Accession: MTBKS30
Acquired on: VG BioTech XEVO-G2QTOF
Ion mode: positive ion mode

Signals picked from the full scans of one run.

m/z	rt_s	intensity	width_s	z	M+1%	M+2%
1105.602	405	1.8e2	1	-	-	-
1105.739	405	1.6e2	1	-	-	-
169.979	405	1.8e2	1	-	-	-
1106.031	405	1.4e2	1	-	-	-
293.209	405	2.3e2	3	-	-	-
130.963	405	1.9e2	2	-	-	-
223.167	405	1.4e2	5	-	-	-
126.974	405	1.4e2	2	-	-	-
1106.173	405	1.3e2	3	-	-	-
199.166	406	1.4e2	6	-	-	-
295.218	406	1.1e2	2	-	-	-
90.505	406	3.5e2	1	-	-	-
154.991	406	1.4e2	7	-	-	-
130.004	406	1.2e2	2	-	-	-
239.162	406	1.2e2	4	-	-	-
158.001	406	2.4e2	4	-	-	-
510.195	406	1.3e2	2	-	-	-
149.927	406	1.1e2	2	-	-	-
90.508	407	1.6e2	1	-	-	-
481.222	407	1.4e2	2	-	-	-
182.986	407	1.4e2	1	-	-	-
94.044	407	1.5e2	1	-	-	-
147.930	407	1.4e2	4	-	-	-
1108.020	407	1.4e2	2	-	-	-
169.976	407	3.1e2	3	-	-	-
90.502	408	1.6e2	2	-	-	-
349.176	408	1.3e2	1	-	-	-
99.511	408	1.1e2	1	-	-	-
158.965	408	2.9e2	4	-	-	-
223.985	408	2.0e2	5	-	-	-
149.930	408	1.4e2	2	-	-	-
190.957	408	1.2e2	2	-	-	-
224.164	408	2.8e2	7	-	-	-
153.125	408	2.0e2	4	-	-	-
1105.731	409	1.2e2	3	-	-	-
149.129	409	1.2e2	3	-	-	-
186.954	409	2.3e2	5	-	-	-
586.226	409	1.5e2	4	-	-	-
155.106	409	1.6e2	4	-	-	-
1108.460	409	1.2e2	4	-	-	-
102.033	411	2.5e2	3	-	-	-
509.185	411	2.5e2	6	-	-	-
186.959	411	2.1e2	5	-	-	-
90.505	411	2.0e2	4	-	-	-
509.197	411	1.3e2	3	-	-	-
394.247	411	1.2e2	2	-	-	-
295.225	411	3.2e2	4	-	-	-
421.233	411	3.3e2	3	-	-	-
113.015	411	1.4e2	3	-	-	-
186.983	411	1.4e2	3	-	-	-
188.958	412	1.9e2	2	-	-	-
109.099	412	1.2e2	3	-	-	-
1112.601	412	1.1e2	4	-	-	-
182.960	412	1.3e2	2	-	-	-
184.985	412	3.2e2	7	-	-	-
211.169	412	3.0e2	6	-	-	-
153.127	412	1.9e2	3	-	-	-
171.139	412	1.7e2	2	-	-	-
128.104	412	1.3e2	4	-	-	-
171.133	412	1.2e2	6	-	-	-
158.004	413	1.4e2	7	-	-	-
175.150	413	1.3e2	2	-	-	-
211.173	413	2.1e2	2	-	-	-
139.992	413	1.4e2	2	-	-	-
295.231	413	1.3e2	2	-	-	-
224.169	413	3.0e2	1	-	-	-
631.281	413	2.2e2	1	-	-	-
142.124	413	1.8e2	8	-	-	-
112.518	413	1.5e2	6	-	-	-
130.048	413	1.5e2	3	-	-	-
130.971	413	1.3e2	2	-	-	-
198.187	413	1.2e2	4	-	-	-
630.265	413	2.8e2	3	-	-	-
1105.608	413	1.8e2	3	-	-	-
130.050	413	1.5e2	6	-	-	-
1105.731	413	1.1e2	2	-	-	-
147.930	413	1.6e2	8	-	-	-
110.020	414	3.4e2	5	-	-	-
224.163	414	2.0e2	3	-	-	-
113.015	414	1.8e2	2	-	-	-
671.338	414	2.5e2	3	1	43	-
224.167	414	2.2e2	4	-	-	-
689.348	414	2.2e2	1	-	-	-
156.991	414	2.0e2	3	-	-	-
671.354	414	1.6e2	3	-	-	-
519.202	415	1.4e2	2	-	-	-
533.214	415	2.9e2	2	1	47	-
188.958	415	1.6e2	2	-	-	-
193.158	415	2.1e2	4	-	-	-
185.153	415	1.9e2	2	-	-	-
111.524	415	1.8e2	2	-	-	-
441.298	415	1.7e2	1	-	-	-
223.992	415	1.6e2	2	-	-	-
182.986	415	1.2e2	1	-	-	-
211.165	415	1.5e2	1	-	-	-
141.983	415	1.3e2	3	-	-	-
1106.025	415	1.3e2	1	-	-	-
169.978	416	2.5e2	4	-	-	-
295.228	416	2.3e2	3	-	-	-
175.145	416	1.4e2	2	-	-	-
